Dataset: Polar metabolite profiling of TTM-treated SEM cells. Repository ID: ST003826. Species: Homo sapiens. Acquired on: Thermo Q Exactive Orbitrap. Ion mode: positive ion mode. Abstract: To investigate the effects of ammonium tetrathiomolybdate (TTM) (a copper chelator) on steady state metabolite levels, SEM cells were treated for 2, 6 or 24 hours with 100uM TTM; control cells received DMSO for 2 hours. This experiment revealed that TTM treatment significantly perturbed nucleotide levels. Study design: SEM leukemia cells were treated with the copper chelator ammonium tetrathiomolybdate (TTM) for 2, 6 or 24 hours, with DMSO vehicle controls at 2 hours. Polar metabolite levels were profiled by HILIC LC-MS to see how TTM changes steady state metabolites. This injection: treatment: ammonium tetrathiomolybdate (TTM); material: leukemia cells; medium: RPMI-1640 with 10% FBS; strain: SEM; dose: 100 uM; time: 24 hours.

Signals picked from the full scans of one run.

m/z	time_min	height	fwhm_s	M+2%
79.021	10.58	1.1e5	17	-
115.087	10.58	9.7e4	7	-
316.067	10.60	4.1e5	73	-
117.114	10.60	2.2e5	29	-
275.038	10.60	2.0e5	15	-
464.141	10.60	1.1e5	35	-
168.030	10.60	1.1e5	10	-
184.082	10.62	1.9e5	15	-
279.083	10.62	1.8e5	49	-
240.051	10.62	1.2e5	23	-
263.088	10.64	5.9e5	45	-
324.060	10.64	3.9e5	13	-
346.042	10.64	9.9e4	6	-
447.068	10.66	5.6e5	14	-
261.022	10.66	1.3e5	7	-
346.125	10.68	1.1e5	37	-
446.094	10.68	1.1e5	15	-
452.141	10.70	2.2e5	75	-
571.001	10.72	8.3e5	20	17
222.061	10.72	6.3e5	37	-
417.065	10.72	4.1e5	19	-
342.083	10.72	2.6e5	78	-
529.990	10.72	2.4e5	8	-
567.971	10.72	1.6e5	13	-
396.104	10.72	1.3e5	8	-
331.003	10.72	1.3e5	19	-
436.343	10.72	1.3e5	8	-
323.118	10.72	1.2e5	17	-
467.116	10.72	1.1e5	9	-
180.045	10.72	1.0e5	8	-
234.061	10.74	6.4e5	41	-
412.110	10.74	5.7e5	23	-
318.094	10.74	5.2e5	16	-
331.066	10.74	1.9e5	48	-
377.072	10.74	1.8e5	50	-
345.044	10.74	1.4e5	23	-
444.114	10.74	1.4e5	45	-
371.060	10.74	1.2e5	6	-
153.066	10.76	3.0e5	39	-
323.109	10.76	2.4e5	72	-
589.011	10.76	2.2e5	14	-
198.096	10.76	1.5e5	29	-
273.038	10.78	2.8e5	19	-
365.119	10.80	3.1e5	50	-
264.108	10.82	6.4e5	21	-
440.141	10.82	3.9e5	39	-
460.110	10.82	2.0e5	61	-
134.118	10.82	2.0e5	31	-
307.114	10.82	1.8e5	49	-
244.022	10.82	1.5e5	8	-
384.094	10.82	1.5e5	64	-
419.131	10.82	1.5e5	42	-
428.277	10.82	1.2e5	6	-
249.061	10.84	7.7e5	25	-
294.119	10.84	6.4e5	19	-
340.124	10.84	4.4e5	47	-
433.110	10.84	2.1e5	22	-
241.033	10.84	1.8e5	16	-
326.072	10.84	1.7e5	13	-
332.109	10.84	1.7e5	17	-
271.043	10.84	1.6e5	42	-
399.252	10.84	1.6e5	51	-
203.067	10.84	1.5e5	58	-
195.029	10.84	1.4e5	10	-
173.045	10.84	1.3e5	14	-
391.136	10.84	1.1e5	8	-
160.061	10.86	7.0e5	20	-
381.114	10.86	3.0e5	27	-
432.115	10.86	2.5e5	70	-
303.083	10.86	1.9e5	76	-
254.067	10.86	1.9e5	43	-
171.029	10.86	1.6e5	10	-
297.072	10.86	1.5e5	23	-
309.093	10.86	1.4e5	10	-
228.050	10.87	8.3e5	27	-
231.050	10.87	6.0e5	19	-
213.040	10.87	3.8e5	14	-
337.125	10.87	2.8e5	23	-
285.072	10.87	2.3e5	56	-
589.046	10.87	2.1e5	15	-
496.131	10.87	1.6e5	67	-
407.130	10.87	1.4e5	78	-
386.109	10.87	1.3e5	30	-
289.067	10.87	1.2e5	14	-
219.050	10.89	8.2e5	17	-
295.066	10.89	8.0e5	13	-
312.093	10.89	7.4e5	22	-
351.033	10.89	7.4e5	16	-
141.019	10.89	7.0e5	13	-
584.091	10.89	6.7e5	15	-
378.104	10.89	6.0e5	52	-
265.104	10.89	5.7e5	21	-
408.115	10.89	5.4e5	56	-
422.037	10.89	5.1e5	12	-
398.073	10.89	4.9e5	21	-
360.093	10.89	4.8e5	68	-
279.072	10.89	4.6e5	15	-
420.115	10.89	4.2e5	64	-
351.104	10.89	4.2e5	28	-
192.051	10.89	4.1e5	23	-
231.062	10.89	4.0e5	25	-
359.138	10.89	4.0e5	15	-
260.038	10.89	3.9e5	13	-
300.072	10.89	3.7e5	66	-
737.996	10.89	3.2e5	13	-
416.083	10.89	3.1e5	27	-
300.093	10.89	3.0e5	14	-
203.056	10.89	2.7e5	25	-
454.121	10.89	2.5e5	65	-
317.049	10.89	2.3e5	37	-
259.045	10.89	2.2e5	23	-
312.072	10.89	2.2e5	73	-
400.088	10.89	2.1e5	117	-
393.114	10.89	2.0e5	64	-
353.119	10.89	1.8e5	38	-
386.130	10.89	1.6e5	92	-
256.092	10.89	1.5e5	7	-
184.082	10.89	1.5e5	8	-
371.130	10.89	1.4e5	10	-
229.082	10.89	1.3e5	9	-
399.104	10.89	1.3e5	28	-
243.050	10.89	1.2e5	7	-
213.051	10.89	1.1e5	12	-
344.119	10.89	1.1e5	9	-
336.093	10.91	8.8e5	65	-
366.104	10.91	8.2e5	63	-
305.049	10.91	6.9e5	15	-
250.056	10.91	5.4e5	14	-
330.083	10.91	5.3e5	37	-
161.056	10.91	5.2e5	28	-
364.088	10.91	4.3e5	69	-
390.104	10.91	4.1e5	86	-
398.130	10.91	3.8e5	52	-
376.088	10.91	3.8e5	85	-
384.115	10.91	3.8e5	62	-
442.064	10.91	3.5e5	14	-
304.067	10.91	3.5e5	57	-
424.110	10.91	3.3e5	76	-
204.051	10.91	3.2e5	16	-
426.126	10.91	3.0e5	87	-
270.061	10.91	3.0e5	57	-
402.104	10.91	2.9e5	63	-
167.034	10.91	2.8e5	30	-
155.034	10.91	2.1e5	17	-
201.040	10.91	2.0e5	16	-
339.103	10.91	2.0e5	23	-
265.056	10.91	1.9e5	7	-
370.078	10.91	1.9e5	93	-
428.142	10.91	1.8e5	88	-
139.039	10.91	1.8e5	15	-
349.088	10.91	1.7e5	39	-
125.024	10.91	1.7e5	19	-
238.056	10.91	1.6e5	14	-
220.046	10.91	1.5e5	21	-
352.067	10.91	1.3e5	14	-
482.116	10.91	1.2e5	63	-
375.093	10.91	1.2e5	7	-
476.105	10.91	1.2e5	28	-
406.135	10.91	1.2e5	12	-
416.141	10.91	1.1e5	14	-
276.072	10.93	6.9e5	35	-
185.045	10.93	4.9e5	17	-
406.099	10.93	4.0e5	63	-
256.046	10.93	2.7e5	43	-
342.104	10.93	2.6e5	53	-
158.045	10.93	2.5e5	38	-
328.067	10.93	2.3e5	66	-
430.099	10.93	2.1e5	54	-
448.110	10.93	2.0e5	91	-
438.066	10.93	2.0e5	19	-
335.039	10.93	1.9e5	24	-
462.125	10.93	1.8e5	65	-
369.102	10.93	1.7e5	8	-
476.035	10.93	1.6e5	13	-
513.098	10.93	1.6e5	17	-
447.020	10.93	1.6e5	19	-
361.077	10.93	1.5e5	108	-
510.147	10.93	1.4e5	44	-
153.019	10.93	1.4e5	10	-
86.060	10.93	1.3e5	69	-
343.066	10.93	1.2e5	8	-
324.093	10.95	7.7e5	67	-
177.051	10.95	7.1e5	13	-
171.040	10.95	5.1e5	15	-
231.012	10.95	4.8e5	12	-
461.142	10.95	4.1e5	19	-
438.126	10.95	4.0e5	67	-
356.119	10.95	3.8e5	56	-
357.094	10.95	3.6e5	22	-
346.078	10.95	3.5e5	84	-
328.088	10.95	3.2e5	28	-
321.093	10.95	3.0e5	38	-
226.056	10.95	3.0e5	17	-
468.137	10.95	2.7e5	61	-
301.067	10.95	2.4e5	20	-
409.098	10.95	2.4e5	13	-
392.083	10.95	2.3e5	63	-
333.094	10.95	2.1e5	55	-
363.104	10.95	2.0e5	63	-
298.056	10.95	1.7e5	49	-
472.131	10.95	1.6e5	41	-
421.337	10.95	1.5e5	70	-
440.105	10.95	1.5e5	14	-
221.114	10.95	1.4e5	35	-
416.119	10.95	1.4e5	16	-
414.104	10.95	1.4e5	70	-
366.140	10.95	1.4e5	17	-
379.135	10.95	1.4e5	54	-
373.076	10.95	1.2e5	8	-
348.093	10.97	6.0e5	88	-
354.104	10.97	5.5e5	72	-
396.115	10.97	5.4e5	72	-
334.078	10.97	5.3e5	60	-
291.083	10.97	4.8e5	25	-
372.093	10.97	3.4e5	55	-
450.125	10.97	3.0e5	89	-
395.130	10.97	1.9e5	80	-
345.093	10.97	1.7e5	70	-
405.114	10.97	1.7e5	50	-
156.030	10.97	1.6e5	89	-
417.115	10.97	1.4e5	88	-
428.083	10.97	1.4e5	67	-
268.067	10.97	1.4e5	13	-
359.060	10.97	1.3e5	49	-
435.125	10.97	1.2e5	22	-
282.061	10.97	1.0e5	9	-
306.083	10.99	8.8e5	64	-
289.054	10.99	6.8e5	27	-
291.130	10.99	5.0e5	13	-
388.088	10.99	4.3e5	38	-
348.071	10.99	4.1e5	32	-
299.038	10.99	4.0e5	15	-
292.067	10.99	3.8e5	54	-
436.110	10.99	3.2e5	73	-
235.093	10.99	3.0e5	19	-
466.121	10.99	2.8e5	42	-
442.121	10.99	2.4e5	41	-
303.048	10.99	2.4e5	20	-
374.072	10.99	2.2e5	57	-
490.121	10.99	1.8e5	64	-
404.083	10.99	1.8e5	94	-
387.104	10.99	1.7e5	67	-
140.035	10.99	1.7e5	123	-
470.152	10.99	1.7e5	49	-
296.132	10.99	1.6e5	119	-
373.088	10.99	1.3e5	15	-
181.061	10.99	1.2e5	15	-
429.115	10.99	1.2e5	7	-
484.131	11.01	1.5e5	57	-
364.066	11.03	4.5e5	14	-
456.137	11.03	1.7e5	79	-
141.066	11.03	1.5e5	56	-
359.071	11.05	4.5e5	16	-
221.077	11.05	3.0e5	51	-
124.040	11.05	1.9e5	45	-
336.130	11.05	1.6e5	22	-
372.114	11.05	1.4e5	37	-
508.131	11.05	1.3e5	14	-
294.054	11.05	1.1e5	15	-
299.049	11.07	1.1e5	9	-
447.126	11.09	2.3e5	29	-
240.051	11.09	1.7e5	31	-
424.146	11.09	1.5e5	36	-
261.037	11.09	1.4e5	8	-
303.119	11.09	1.3e5	51	-
458.094	11.09	1.2e5	68	-
442.099	11.09	1.1e5	13	-
154.050	11.09	1.1e5	12	-
114.115	11.09	1.1e5	28	-
255.062	11.11	4.4e5	16	-
286.056	11.11	3.9e5	48	-
382.147	11.11	2.1e5	15	-
205.082	11.11	1.4e5	9	-
325.136	11.11	1.2e5	10	-
295.212	11.11	1.2e5	12	-
201.088	11.11	9.9e4	10	-
352.088	11.13	5.4e5	60	-
249.072	11.13	4.0e5	16	-
277.067	11.13	3.5e5	23	-
427.098	11.13	1.1e5	14	-
234.098	11.13	1.1e5	7	-
307.078	11.13	1.0e5	9	-
387.054	11.14	1.8e5	15	-
389.071	11.14	1.6e5	75	-
334.089	11.14	1.4e5	14	-
382.079	11.14	1.3e5	50	-
412.088	11.14	1.2e5	34	-
419.130	11.14	1.0e5	16	-
333.044	11.16	3.4e5	23	-
283.057	11.16	2.4e5	20	-
247.057	11.16	2.0e5	22	-
478.121	11.16	1.8e5	91	-
401.071	11.16	1.5e5	29	-
330.094	11.16	1.0e5	8	-
84.045	11.16	9.4e4	20	-
325.077	11.18	2.0e5	14	-
419.082	11.18	1.8e5	64	-
347.060	11.18	1.7e5	60	-
271.045	11.18	1.5e5	21	-
376.125	11.18	1.1e5	13	-
381.044	11.20	4.3e5	13	-
252.993	11.20	3.1e5	42	-
418.099	11.20	2.9e5	74	-
332.061	11.20	2.5e5	47	-
329.049	11.20	2.5e5	30	-
414.126	11.20	2.3e5	66	-
379.087	11.20	2.0e5	23	-
327.082	11.20	1.9e5	43	-
331.078	11.20	1.7e5	31	-
181.098	11.20	1.7e5	57	-
261.061	11.20	1.6e5	16	-
446.094	11.20	1.5e5	83	-
447.076	11.20	1.5e5	23	-
363.152	11.20	1.2e5	8	-
112.095	11.20	1.1e5	160	-
157.134	11.20	9.7e4	10	-
147.077	11.20	9.7e4	16	-
147.092	11.20	9.3e4	19	-
305.099	11.22	6.0e5	15	-
350.157	11.22	2.7e5	13	-
410.094	11.22	1.5e5	131	-
170.082	11.22	1.4e5	26	-
498.148	11.26	1.1e5	16	-
243.050	11.28	3.6e5	16	-
361.117	11.28	2.4e5	13	-
267.062	11.28	2.1e5	24	-
344.061	11.28	2.1e5	52	-
362.072	11.28	1.7e5	93	-
252.091	11.28	1.5e5	15	-
404.026	11.28	1.4e5	12	-
508.131	11.28	1.3e5	51	-
470.095	11.28	1.3e5	8	-
343.078	11.28	1.1e5	23	-
185.056	11.28	9.9e4	23	-
168.158	11.28	9.1e4	93	-
287.088	11.28	8.7e4	12	-
181.009	11.30	2.9e5	43	-
213.051	11.30	1.9e5	14	-
379.099	11.30	1.6e5	27	-
356.061	11.30	1.6e5	40	-
217.046	11.30	1.5e5	14	-
367.135	11.30	1.2e5	23	-
404.141	11.30	1.2e5	20	-
421.109	11.30	1.1e5	20	-
183.029	11.30	9.4e4	6	-
365.111	11.34	6.4e5	9	-
242.642	11.34	2.6e5	21	-
181.046	11.34	2.4e5	14	-
364.115	11.34	1.4e5	6	-
237.120	11.36	8.6e5	19	-
183.077	11.36	1.1e5	13	-
154.050	11.36	1.0e5	57	-
288.072	11.38	8.6e5	28	-
411.125	11.38	5.8e5	20	-
361.089	11.38	2.3e5	19	-
386.072	11.38	1.7e5	43	-
298.077	11.38	1.6e5	34	-
358.099	11.38	1.4e5	35	-
462.363	11.38	1.3e5	112	-
382.936	11.38	9.5e4	6	-
337.125	11.38	8.0e4	7	-
536.166	11.38	7.9e4	11	-
337.088	11.40	5.1e5	17	-
363.050	11.40	2.0e5	16	-
391.081	11.40	1.4e5	9	-
307.114	11.40	9.3e4	5	-
115.087	11.40	9.0e4	28	-
174.040	11.42	1.4e5	27	-
289.067	11.46	2.2e5	26	-
164.129	11.46	1.3e5	56	-
259.057	11.46	1.2e5	22	-
331.115	11.46	9.7e4	9	-
157.134	11.46	9.7e4	317	-
317.109	11.46	9.6e4	8	-
201.088	11.46	8.9e4	80	-
207.125	11.46	8.8e4	374	-
152.035	11.46	8.8e4	76	-
370.098	11.47	2.2e5	59	-
434.094	11.47	2.1e5	55	-
354.084	11.47	1.7e5	48	-
128.144	11.47	1.2e5	268	-
301.056	11.47	1.0e5	18	-
488.105	11.47	1.0e5	66	-
430.121	11.47	1.0e5	16	-
506.116	11.47	9.4e4	82	-
510.147	11.47	8.5e4	8	-
435.125	11.47	7.8e4	13	-
262.057	11.49	1.5e5	28	-
261.038	11.49	1.3e5	10	-
353.119	11.49	1.1e5	19	-
494.116	11.49	1.1e5	86	-
444.114	11.49	9.5e4	5	-
243.062	11.51	2.9e5	16	-
319.078	11.51	2.0e5	23	-
538.143	11.51	1.1e5	19	-
103.131	11.51	1.0e5	129	-
498.148	11.51	8.9e4	9	-
556.152	11.51	8.7e4	8	-
156.066	11.51	7.8e4	8	-
280.067	11.53	3.8e5	46	-
